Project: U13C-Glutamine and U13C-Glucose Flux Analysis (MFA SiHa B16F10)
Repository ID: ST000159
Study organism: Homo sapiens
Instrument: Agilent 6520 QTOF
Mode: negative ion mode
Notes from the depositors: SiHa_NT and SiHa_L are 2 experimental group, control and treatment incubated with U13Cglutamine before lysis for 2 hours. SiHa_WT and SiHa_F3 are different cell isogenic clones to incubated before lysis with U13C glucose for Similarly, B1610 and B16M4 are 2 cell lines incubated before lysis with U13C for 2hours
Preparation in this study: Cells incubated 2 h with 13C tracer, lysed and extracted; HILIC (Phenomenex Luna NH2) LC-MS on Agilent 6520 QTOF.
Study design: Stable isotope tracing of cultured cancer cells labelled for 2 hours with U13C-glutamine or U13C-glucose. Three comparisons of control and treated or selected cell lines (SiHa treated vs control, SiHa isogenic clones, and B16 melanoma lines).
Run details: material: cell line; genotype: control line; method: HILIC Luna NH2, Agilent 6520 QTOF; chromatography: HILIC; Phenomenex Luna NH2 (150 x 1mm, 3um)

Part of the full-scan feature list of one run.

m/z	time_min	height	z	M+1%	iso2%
194.906	0.62	4.6e3	-	-	-
263.007	1.55	3.8e3	-	-	-
325.024	1.95	4.5e3	1	18	43
247.043	1.97	6.7e3	-	-	-
286.913	1.99	5.0e3	-	-	-
186.974	2.17	7.2e3	1	17	10
446.190	2.29	6.1e3	-	-	-
343.170	2.29	4.7e3	1	34	-
473.218	2.32	1.3e4	1	34	-
205.160	2.34	6.6e3	1	19	-
445.186	2.37	2.0e4	-	-	-
223.050	2.37	1.0e4	-	-	-
178.087	2.42	5.2e3	-	-	-
701.587	2.45	4.0e3	1	59	35
59.015	2.49	1.1e4	1	4	-
966.000	2.49	6.5e3	-	-	-
641.571	2.49	4.5e3	1	62	32
239.059	2.50	1.1e4	1	22	11
313.078	2.50	7.4e3	1	33	-
599.231	2.50	5.8e3	-	-	-
551.344	2.50	3.8e3	-	-	-
405.155	2.52	1.6e4	1	36	14
165.041	2.52	8.2e3	-	-	-
211.079	2.52	7.8e3	-	-	-
285.099	2.52	5.8e3	1	26	-
93.035	2.52	3.8e3	-	-	-
223.045	2.54	1.4e4	-	-	-
441.134	2.54	5.3e3	1	28	44
331.267	2.54	5.3e3	1	20	-
292.891	2.54	5.2e3	-	-	-
217.036	2.54	4.4e3	-	-	-
364.976	2.54	3.8e3	-	-	-
233.154	2.55	5.2e3	1	17	-
966.997	2.55	4.5e3	1	23	-
264.160	2.57	2.0e4	1	22	3
271.100	2.57	1.1e4	1	22	9
996.010	2.57	9.2e3	1	25	-
391.288	2.59	8.6e3	1	30	-
554.346	2.64	4.6e3	1	44	34
388.155	2.72	2.8e4	1	29	5
215.033	2.92	9.7e3	-	-	-
865.502	2.94	1.3e4	1	55	-
733.549	2.94	9.8e3	1	48	38
473.282	2.94	6.9e3	1	32	-
217.034	2.94	4.0e3	-	-	-
868.517	2.95	6.2e3	1	71	-
283.030	2.97	6.9e3	-	-	-
867.515	2.97	6.9e3	-	-	-
421.226	2.99	4.1e4	1	23	8
759.565	3.00	1.5e4	1	48	-
871.527	3.02	3.8e3	-	-	-
367.105	3.07	2.3e4	-	-	-
465.303	3.10	4.4e4	1	30	11
293.178	3.10	4.6e3	1	20	-
819.518	3.14	1.1e4	1	54	-
369.120	3.15	8.7e3	-	-	-
368.115	3.15	5.0e3	-	-	-
822.531	3.15	4.8e3	1	62	-
464.313	3.15	4.4e3	-	-	-
821.529	3.17	4.4e3	-	-	-
492.345	3.19	6.7e3	-	-	-
339.199	3.19	6.1e3	1	23	10
500.277	3.19	5.9e3	1	34	-
747.562	3.20	6.8e3	-	-	-
265.147	3.22	8.7e3	1	14	10
366.109	3.22	5.7e3	-	-	-
367.027	3.22	5.5e3	-	-	-
480.308	3.22	4.9e3	-	-	-
436.282	3.22	4.3e3	-	-	-
567.201	3.22	4.1e3	-	-	-
223.050	3.24	1.6e4	-	-	-
289.051	3.24	1.5e4	-	-	-
478.295	3.24	3.9e3	1	46	-
325.184	3.25	1.4e4	1	22	9
221.052	3.27	4.8e4	-	-	-
315.119	3.29	3.9e3	-	-	-
371.145	3.30	4.5e3	-	-	-
373.125	3.32	1.4e5	-	-	-
372.127	3.32	4.0e4	-	-	-
311.168	3.32	1.2e4	1	19	-
558.210	3.32	5.0e3	-	-	-
559.208	3.34	1.4e4	-	-	-
375.140	3.35	3.7e4	-	-	-
288.052	3.35	4.3e3	-	-	-
377.146	3.39	1.0e4	-	-	-
297.153	3.39	5.1e3	1	22	-
152.001	3.39	4.5e3	-	-	-
687.543	3.40	5.5e3	-	-	-
217.034	3.40	3.8e3	-	-	-
374.137	3.42	1.9e4	-	-	-
776.585	3.42	8.9e3	-	-	-
762.583	3.44	2.2e4	-	-	-
305.009	3.44	7.3e3	-	-	-
764.570	3.47	5.5e3	1	59	-
287.000	3.47	5.2e3	-	-	-
761.581	3.49	4.6e4	-	-	-
371.149	3.49	5.0e3	-	-	-
616.470	3.50	6.9e3	-	-	-
777.585	3.50	4.7e3	-	-	-
763.574	3.52	1.3e4	-	-	-
209.083	3.52	6.0e3	-	-	-
345.130	3.52	4.0e3	-	-	-
719.486	3.54	7.2e3	-	-	-
745.503	3.54	6.4e3	-	-	-
220.052	3.54	3.7e3	-	-	-
513.316	3.59	7.5e3	-	-	-
327.233	3.60	1.1e4	-	-	-
514.317	3.64	4.2e3	-	-	-
376.144	3.65	4.3e3	-	-	-
328.235	3.65	4.1e3	-	-	-
832.653	3.67	8.3e3	1	49	-
469.346	3.70	2.7e4	1	22	-
283.264	3.72	1.3e5	1	19	3
467.329	3.72	1.3e4	1	32	-
269.248	3.72	4.9e3	-	-	-
463.325	3.72	4.3e3	-	-	-
281.248	3.74	4.6e4	1	22	-
241.073	3.74	7.7e3	-	-	-
279.233	3.74	6.7e3	1	25	-
777.550	3.79	7.4e3	-	-	-
187.007	3.80	2.3e4	1	9	5
212.088	3.80	4.0e3	-	-	-
435.293	3.82	4.0e3	1	28	-
255.233	3.84	1.7e5	1	18	3
747.518	3.85	5.6e4	1	47	22
441.316	3.85	2.6e4	1	21	-
773.534	3.85	2.6e4	1	48	-
753.537	3.85	2.4e4	1	60	40
756.549	3.85	9.3e3	-	-	-
757.552	3.85	7.2e3	-	-	-
758.554	3.85	7.0e3	-	-	-
351.220	3.85	5.3e3	1	31	-
750.528	3.87	4.1e4	1	54	31
721.501	3.89	1.8e4	1	46	-
759.556	3.89	6.2e3	1	65	-
724.511	3.89	4.6e3	-	-	-
253.217	3.90	1.3e4	-	-	-
779.555	3.90	5.5e3	-	-	-
736.498	3.90	4.5e3	-	-	-
299.138	3.90	4.2e3	-	-	-
776.549	3.92	1.6e4	-	-	-
89.038	3.92	1.4e4	-	-	-
297.243	3.92	4.2e3	-	-	-
316.171	3.94	7.0e5	-	-	-
310.150	3.94	8.2e4	1	16	-
318.177	3.94	1.7e4	-	-	-
283.163	3.94	1.2e4	-	-	-
304.052	3.94	8.1e3	-	-	-
113.024	3.94	5.5e3	-	-	-
131.090	3.95	5.6e4	-	-	-
241.217	3.97	3.8e3	-	-	-
315.167	3.99	3.9e4	-	-	-
482.174	3.99	4.1e3	-	-	-
317.174	4.02	5.3e4	-	-	-
381.158	4.02	2.0e4	-	-	-
187.090	4.02	1.8e4	-	-	-
312.164	4.02	1.0e4	-	-	-
380.158	4.02	9.7e3	-	-	-
132.092	4.02	5.5e3	-	-	-
130.087	4.04	7.9e5	-	-	-
227.201	4.04	9.0e3	1	17	11
378.147	4.05	8.1e4	-	-	-
762.524	4.05	7.8e3	-	-	-
74.025	4.07	1.6e4	-	-	-
342.160	4.07	6.8e3	1	32	-
705.507	4.10	5.1e3	-	-	-
105.038	4.12	1.8e4	-	-	-
92.035	4.14	8.7e4	-	-	-
118.041	4.15	4.8e4	-	-	-
149.054	4.15	1.8e4	-	-	-
136.051	4.15	9.2e3	-	-	-
61.021	4.17	3.8e4	-	-	-
564.229	4.17	1.2e4	-	-	-
157.036	4.17	7.5e3	-	-	-
154.062	4.17	7.4e3	-	-	-
100.031	4.17	6.8e3	-	-	-
573.215	4.17	3.8e3	-	-	-
185.076	4.19	2.9e5	-	-	-
379.145	4.19	2.3e5	-	-	-
181.071	4.19	3.2e4	-	-	-
167.065	4.19	3.1e4	-	-	-
565.228	4.19	2.6e4	-	-	-
184.073	4.19	1.7e4	-	-	-
857.518	4.19	1.4e4	1	57	-
269.209	4.19	5.4e3	-	-	-
883.533	4.20	2.2e4	1	62	-
243.063	4.20	7.5e3	1	15	-
723.506	4.20	4.2e3	-	-	-
860.531	4.22	1.0e4	-	-	-
123.048	4.24	4.5e4	-	-	-
910.554	4.24	4.8e3	-	-	-
869.557	4.25	4.8e3	1	68	72
859.531	4.29	8.1e3	-	-	-
110.045	4.29	6.4e3	-	-	-
720.496	4.30	2.1e4	-	-	-
909.550	4.30	7.4e3	-	-	-
862.550	4.30	6.1e3	-	-	-
304.161	4.30	5.9e3	-	-	-
833.519	4.30	5.1e3	-	-	-
836.535	4.32	7.8e3	-	-	-
302.155	4.37	2.4e5	1	7	-
891.573	4.37	4.0e3	-	-	-
911.564	4.39	8.6e3	1	77	-
293.176	4.39	5.7e3	-	-	-
885.550	4.40	6.7e4	1	60	-
914.577	4.40	3.9e3	1	51	39
888.562	4.42	1.7e4	1	53	-
301.151	4.42	1.4e4	-	-	-
484.238	4.44	9.4e3	-	-	-
367.069	4.45	7.7e3	-	-	-
837.539	4.45	3.9e3	-	-	-
269.147	4.49	9.3e3	1	15	-
88.041	4.55	5.6e3	-	-	-
290.040	4.59	5.1e3	-	-	-
890.570	4.64	5.7e3	-	-	-
171.138	4.64	5.5e3	-	-	-
835.534	4.65	1.2e4	-	-	-
271.101	4.67	1.2e4	1	19	-
296.135	4.69	4.4e4	-	-	-
775.548	4.72	9.2e3	-	-	-
839.548	4.72	4.1e3	-	-	-
116.072	4.74	4.9e5	-	-	-
255.132	4.74	1.1e4	-	-	-
470.227	4.75	1.0e4	-	-	-
861.547	4.77	9.0e3	-	-	-
297.138	4.77	6.2e3	-	-	-
118.072	4.77	5.4e3	-	-	-
117.075	4.79	3.1e4	-	-	-
328.144	4.79	6.4e3	1	25	-
253.123	4.79	5.3e3	-	-	-
778.558	4.82	4.8e3	-	-	-
465.172	4.82	3.8e3	-	-	-
406.155	4.84	4.3e3	-	-	-
838.544	4.90	8.3e3	-	-	-
157.123	4.92	2.6e4	1	12	-
864.565	4.92	7.3e3	-	-	-
887.560	4.97	2.2e4	-	-	-
349.151	4.97	8.1e3	-	-	-
350.155	4.99	1.3e5	-	-	-
351.151	4.99	1.8e4	1	31	-
746.512	4.99	1.5e4	-	-	-
373.126	4.99	9.7e3	-	-	-
338.036	4.99	6.6e3	1	22	12
317.130	5.00	4.4e3	-	-	-
344.135	5.04	5.2e4	-	-	-
518.227	5.04	1.4e4	-	-	-
376.148	5.04	9.1e3	1	27	-
147.045	5.07	3.7e4	-	-	-
421.174	5.07	1.1e4	1	26	9
164.071	5.09	6.6e5	1	10	1
333.092	5.09	3.8e4	-	-	-
519.179	5.09	1.6e4	1	26	-
289.099	5.09	1.2e4	-	-	-
764.523	5.09	8.1e3	-	-	-
315.140	5.09	7.3e3	-	-	-
406.143	5.09	3.9e3	-	-	-
345.136	5.10	1.0e4	-	-	-
424.184	5.10	5.1e3	-	-	-
192.048	5.12	4.0e4	1	20	7
367.105	5.12	6.5e3	-	-	-
772.528	5.12	4.8e3	-	-	-
389.164	5.14	2.6e4	-	-	-
334.125	5.14	1.9e4	-	-	-
390.158	5.14	1.1e4	-	-	-
765.527	5.14	4.0e3	-	-	-
129.055	5.15	1.1e5	-	-	-
316.131	5.15	9.0e3	-	-	-
493.195	5.19	2.6e4	-	-	-
498.288	5.20	9.6e3	-	-	-
487.175	5.22	8.4e3	1	30	-
557.238	5.22	6.7e3	-	-	-
335.112	5.22	5.2e3	-	-	-
384.149	5.22	4.5e3	1	33	-
494.195	5.25	5.8e3	-	-	-
143.107	5.25	4.2e3	-	-	-
203.082	5.27	1.6e5	1	13	2
863.565	5.27	1.0e4	-	-	-
323.106	5.27	6.4e3	1	22	-
229.134	5.29	1.7e4	-	-	-
171.103	5.30	8.1e3	-	-	-
150.040	5.30	4.9e3	-	-	-
460.184	5.32	1.3e4	1	27	-
641.210	5.32	1.0e4	1	47	-
351.141	5.32	6.0e3	-	-	-
463.195	5.32	4.5e3	-	-	-
310.127	5.32	4.1e3	-	-	-
429.159	5.32	3.7e3	-	-	-
307.112	5.34	2.5e5	1	18	7
615.231	5.34	4.1e4	1	36	18
383.145	5.34	2.0e4	-	-	-
233.092	5.34	5.2e3	-	-	-
387.167	5.34	4.6e3	-	-	-
866.578	5.34	4.3e3	-	-	-
148.043	5.35	8.6e4	-	-	-
343.089	5.35	1.0e4	-	-	-
502.200	5.42	6.2e3	-	-	-
661.267	5.42	5.8e3	-	-	-
564.214	5.45	4.4e3	-	-	-
328.109	5.47	1.6e4	-	-	-
372.112	5.47	4.1e3	-	-	-
180.059	5.50	7.8e3	-	-	-
370.107	5.54	4.2e4	1	20	-
61.989	5.54	1.2e4	-	-	-
115.042	5.54	7.4e3	-	-	-
722.512	5.57	1.9e4	-	-	-
179.056	5.60	1.1e5	-	-	-
239.076	5.62	2.3e4	1	11	-
723.515	5.62	8.7e3	1	32	38
161.045	5.69	5.3e3	-	-	-
114.056	5.75	9.1e3	-	-	-
221.013	5.77	5.6e3	1	17	-
389.137	5.79	4.3e3	-	-	-
748.528	5.84	1.6e4	-	-	-
749.529	5.89	8.8e3	-	-	-
751.538	6.02	4.3e3	-	-	-
345.086	6.10	3.9e3	-	-	-
245.090	6.15	5.8e3	-	-	-
353.148	6.30	1.1e4	-	-	-
389.126	6.35	1.3e4	-	-	-
352.081	6.35	4.6e3	-	-	-
172.956	6.37	2.2e4	-	-	-
242.079	6.37	1.6e4	1	12	6
221.052	6.39	6.9e3	-	-	-
372.064	6.39	5.7e3	-	-	-
391.123	6.39	5.2e3	-	-	-
192.065	6.40	1.8e4	-	-	-
441.134	6.42	4.0e3	-	-	-
371.059	6.44	2.3e4	-	-	-
319.126	6.45	9.5e3	-	-	-
171.006	6.45	7.8e3	-	-	-
318.101	6.45	6.6e3	-	-	-
316.117	6.47	2.5e4	1	16	-
130.053	6.49	8.9e3	-	-	-
229.093	6.59	3.8e3	-	-	-
154.946	6.67	1.4e4	-	-	-
792.570	6.69	4.2e3	-	-	-
572.480	6.84	4.5e3	1	45	61
136.936	6.84	4.1e3	-	-	-
822.600	6.87	4.1e3	-	-	-
820.583	6.89	5.8e3	-	-	-
229.094	6.92	3.9e3	-	-	-
821.597	6.95	8.0e3	-	-	-
818.591	6.97	1.3e4	-	-	-
819.594	7.05	7.0e3	-	-	-
437.167	7.12	1.3e4	-	-	-
440.177	7.14	5.3e3	-	-	-
202.047	7.17	7.1e3	-	-	-
534.221	7.20	9.6e3	1	21	-
366.148	7.22	6.5e3	-	-	-
146.026	7.25	4.2e3	-	-	-
383.120	7.27	1.3e4	1	27	8
399.094	7.27	6.1e3	1	24	-
618.429	7.30	4.1e3	1	45	-
392.136	7.34	7.8e3	-	-	-
835.531	7.34	6.3e3	-	-	-
406.154	7.34	5.7e3	-	-	-
766.537	7.37	1.3e4	1	53	19
834.528	7.39	1.1e4	-	-	-
716.522	7.40	3.9e3	-	-	-
354.030	7.50	5.4e3	1	24	-
742.538	7.50	5.2e3	-	-	-
193.058	7.50	4.4e3	-	-	-
180.064	7.52	3.6e5	1	10	1
262.068	7.52	3.7e3	-	-	-
478.162	7.54	4.1e3	-	-	-
285.099	7.57	6.2e3	-	-	-
176.041	7.60	7.6e3	-	-	-
163.038	7.77	9.6e3	-	-	-
837.545	7.79	9.2e3	1	50	40
327.061	7.79	6.9e3	1	16	-
193.052	7.82	4.1e3	-	-	-
836.543	7.85	1.6e4	-	-	-
810.528	7.85	6.1e3	1	55	-
786.527	8.07	1.3e4	1	50	-
321.103	8.09	5.5e3	-	-	-
124.005	8.12	6.0e4	-	-	-
760.511	8.17	1.2e4	1	49	19
812.543	8.19	6.6e3	1	57	-
178.048	8.20	1.5e4	-	-	-
259.088	8.20	5.5e3	-	-	-
330.118	8.20	4.1e3	-	-	-
126.002	8.20	3.8e3	-	-	-
166.015	8.22	4.6e3	-	-	-
248.970	8.27	3.8e3	-	-	-
249.031	8.30	4.1e3	-	-	-
750.541	8.69	5.5e3	-	-	-
780.565	8.99	4.7e3	-	-	-
118.048	9.07	7.8e4	-	-	-
74.023	9.07	1.1e4	-	-	-
443.130	9.12	4.7e3	-	-	-
247.039	9.14	2.5e4	-	-	-
441.130	9.14	9.6e3	-	-	-
325.029	9.17	7.3e3	1	21	42
249.036	9.22	9.9e3	-	-	-
389.121	9.34	3.8e3	-	-	-
131.080	9.35	1.6e4	-	-	-
274.049	9.35	5.6e3	-	-	-
174.085	9.39	2.6e4	-	-	-
221.050	9.39	1.6e4	-	-	-
219.076	9.40	7.9e3	-	-	-
